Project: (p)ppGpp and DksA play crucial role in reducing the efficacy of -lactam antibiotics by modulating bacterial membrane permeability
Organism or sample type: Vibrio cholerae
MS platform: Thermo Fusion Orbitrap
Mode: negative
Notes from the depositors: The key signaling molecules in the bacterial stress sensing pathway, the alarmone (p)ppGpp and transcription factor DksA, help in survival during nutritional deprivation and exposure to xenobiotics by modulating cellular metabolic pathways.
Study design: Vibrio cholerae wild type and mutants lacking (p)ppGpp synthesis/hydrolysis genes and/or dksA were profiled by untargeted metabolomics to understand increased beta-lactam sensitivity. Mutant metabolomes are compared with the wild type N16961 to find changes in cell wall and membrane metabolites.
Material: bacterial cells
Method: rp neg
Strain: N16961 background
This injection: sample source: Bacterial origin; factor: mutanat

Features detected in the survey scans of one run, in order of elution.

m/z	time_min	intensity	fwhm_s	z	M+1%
205.9233	0.05	2.5e4	13	-	-
264.8741	0.05	2.3e4	6	-	-
100.9533	0.05	2.1e4	10	-	-
174.9335	0.05	1.4e4	10	-	-
392.8462	0.05	1.4e4	10	-	-
417.8547	0.11	1.4e4	24	-	-
310.8578	0.11	5.4e3	16	-	-
237.8977	0.11	4.2e3	23	-	-
362.8755	0.14	3.0e4	33	-	-
173.5507	0.14	5.8e3	18	-	-
557.8115	0.17	5.5e3	16	-	-
135.0309	0.17	3.4e3	14	-	-
111.0086	0.17	3.4e3	11	-	-
354.8913	0.17	2.8e3	7	-	-
384.8623	0.20	5.9e3	16	-	-
439.8366	0.20	4.2e3	19	-	-
123.0279	0.20	4.2e3	21	-	-
360.8811	0.20	4.2e3	23	-	-
330.8265	0.20	3.8e3	9	-	-
608.8088	0.20	3.6e3	9	-	-
319.8895	0.20	3.3e3	16	-	-
327.9071	0.20	3.1e3	9	-	-
179.0349	0.23	3.1e3	21	-	-
185.9474	0.26	4.2e3	25	-	-
327.8545	0.26	2.8e3	9	-	-
88.9879	0.29	5.9e3	25	-	-
595.6639	0.29	4.0e3	12	-	-
190.8585	0.29	4.0e3	18	-	-
180.9819	0.29	3.0e3	12	-	-
228.9603	0.32	2.3e4	27	-	-
161.8847	0.32	8.2e3	9	-	-
328.8307	0.32	4.6e3	12	-	-
292.8964	0.32	4.1e3	16	-	-
163.8820	0.32	4.1e3	12	-	-
163.0400	0.32	4.1e3	18	-	-
410.8235	0.32	3.6e3	23	-	-
476.8294	0.32	3.3e3	7	-	-
138.8600	0.35	5.6e3	25	-	-
91.2348	0.35	5.1e3	18	-	-
234.7615	0.35	5.1e3	14	-	-
